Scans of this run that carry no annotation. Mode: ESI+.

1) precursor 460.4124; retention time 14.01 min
# ++++ 60-100%
460.411
# +++ 25-60%
140.143
# ++ 5-25%
321.276	348.287
# + 0-5%
209.151	347.292

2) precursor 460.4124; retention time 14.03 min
# ++++ 60-100%
348.313
# +++ 25-60%
321.293
# ++ 5-25%
140.079	347.344

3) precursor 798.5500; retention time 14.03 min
# ++++ 60-100%
133.086
# +++ 25-60%
134.089	177.112	277.216	278.219
# ++ 5-25%
131.070	227.200	233.189	234.193	279.222

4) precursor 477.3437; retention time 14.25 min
# ++++ 60-100%
390.243
# ++ 5-25%
445.277	459.344	460.269	468.849	477.350

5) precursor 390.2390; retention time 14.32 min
# ++++ 60-100%
306.200
# ++ 5-25%
307.131	362.267

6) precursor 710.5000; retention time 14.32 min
# ++++ 60-100%
133.086
# +++ 25-60%
134.089	233.189	234.192	277.216	278.219
# ++ 5-25%
121.064	165.091	177.112	279.222

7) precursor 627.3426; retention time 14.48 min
# ++++ 60-100%
489.318
# ++ 5-25%
133.086	135.081	184.169	235.092	244.152	270.173	273.786	341.302	448.774

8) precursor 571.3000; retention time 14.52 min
# ++++ 60-100%
135.080
# +++ 25-60%
136.084
# ++ 5-25%
107.049	133.065	137.086	173.096	174.099	285.148	286.152	326.183

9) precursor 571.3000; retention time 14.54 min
# ++++ 60-100%
285.190	286.196	326.226	327.247	328.237
# +++ 25-60%
135.025	265.123	287.183	325.224	553.477

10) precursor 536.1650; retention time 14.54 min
# ++++ 60-100%
299.061
# +++ 25-60%
149.045	281.051	415.036
# ++ 5-25%
167.055	221.084	223.063	227.200	344.976	359.028

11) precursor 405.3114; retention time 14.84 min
# ++++ 60-100%
170.167
# +++ 25-60%
169.154
# ++ 5-25%
155.141	292.220	387.330
# + 0-5%
388.323

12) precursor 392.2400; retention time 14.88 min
# ++++ 60-100%
307.184	308.186	392.244
# ++ 5-25%
306.181

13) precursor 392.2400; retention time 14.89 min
# ++++ 60-100%
307.197	308.179
# +++ 25-60%
306.230
# ++ 5-25%
309.189	363.281	374.267

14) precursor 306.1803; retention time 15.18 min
# ++++ 60-100%
222.124	223.115
# ++ 5-25%
184.227	234.243	235.226	250.140	278.203	287.359	288.268	289.307

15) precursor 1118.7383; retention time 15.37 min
# ++++ 60-100%
133.086	247.205
# +++ 25-60%
291.231
# ++ 5-25%
117.091	121.064	131.069	147.080	149.095	165.090	177.111

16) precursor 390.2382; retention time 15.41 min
# ++++ 60-100%
306.247
# ++ 5-25%
307.174	362.305

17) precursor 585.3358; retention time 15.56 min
# ++++ 60-100%
216.123
# +++ 25-60%
123.117	202.107	371.217
# ++ 5-25%
115.039	159.065	227.200	242.138	324.217
# + 0-5%
585.337

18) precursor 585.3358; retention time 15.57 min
# ++++ 60-100%
371.234
# +++ 25-60%
216.139
# ++ 5-25%
298.198	453.319	538.420	567.492
# + 0-5%
227.211

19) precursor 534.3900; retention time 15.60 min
# ++++ 60-100%
133.086	405.237	517.362
# +++ 25-60%
134.089	165.091	177.112	277.216	278.219	279.222	404.235

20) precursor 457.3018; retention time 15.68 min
# ++++ 60-100%
123.117	199.073
# +++ 25-60%
106.892	123.041	149.059	181.084	245.149	255.117	299.161
# ++ 5-25%
438.121

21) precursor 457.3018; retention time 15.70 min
# ++++ 60-100%
399.291
# ++ 5-25%
288.084	425.312	439.432	440.371
# + 0-5%
383.238	397.394	438.753

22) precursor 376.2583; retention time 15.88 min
# ++++ 60-100%
358.308
# ++ 5-25%
293.241	302.218	359.209
# + 0-5%
98.108	340.276

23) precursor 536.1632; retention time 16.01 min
# ++++ 60-100%
299.061
# +++ 25-60%
149.045	281.051	415.036
# ++ 5-25%
167.055	221.084	223.063	341.017	344.976	359.028

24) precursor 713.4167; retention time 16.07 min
# ++++ 60-100%
216.122
# +++ 25-60%
713.421
# ++ 5-25%
123.117	242.138	298.201	499.300
# + 0-5%
159.065

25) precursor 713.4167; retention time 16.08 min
# ++++ 60-100%
216.107	499.345
# +++ 25-60%
298.199	581.484
# ++ 5-25%
416.309	538.399
# + 0-5%
159.064

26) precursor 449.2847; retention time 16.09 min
# ++++ 60-100%
393.160
# ++ 5-25%
337.030	391.433	431.402	432.382

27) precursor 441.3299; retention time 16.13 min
# ++++ 60-100%
423.338	424.336
# +++ 25-60%
381.271	391.961
# ++ 5-25%
283.260	319.211	339.244	367.156	383.345	395.207

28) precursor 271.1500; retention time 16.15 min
# ++++ 60-100%
121.065
# +++ 25-60%
165.091
# ++ 5-25%
93.070	133.086	147.080

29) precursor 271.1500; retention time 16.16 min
# ++++ 60-100%
165.073
# +++ 25-60%
133.050	177.091	209.111
# ++ 5-25%
89.088	121.046	183.112	227.129	253.098

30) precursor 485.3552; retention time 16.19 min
# ++++ 60-100%
467.485	468.362
# +++ 25-60%
425.239	427.390
# ++ 5-25%
385.177	426.427	449.353	453.272	466.509	477.114

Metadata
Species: Homo sapiens
Mass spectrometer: LTQ Orbitrap Velos
Study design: Lipidomics of primary human lung fibroblasts infected with recombinant MERS coronavirus (icMERS-CoV) or mock-infected, sampled over a 0 to 48 h time course. The design aims to capture host lipid responses to infection.
Sample: treatment: icMERS-CoV infection; material: primary lung fibroblasts; time: 24 h; method: lipidomics LC-MS/MS, HSST3 column, positive mode
Title: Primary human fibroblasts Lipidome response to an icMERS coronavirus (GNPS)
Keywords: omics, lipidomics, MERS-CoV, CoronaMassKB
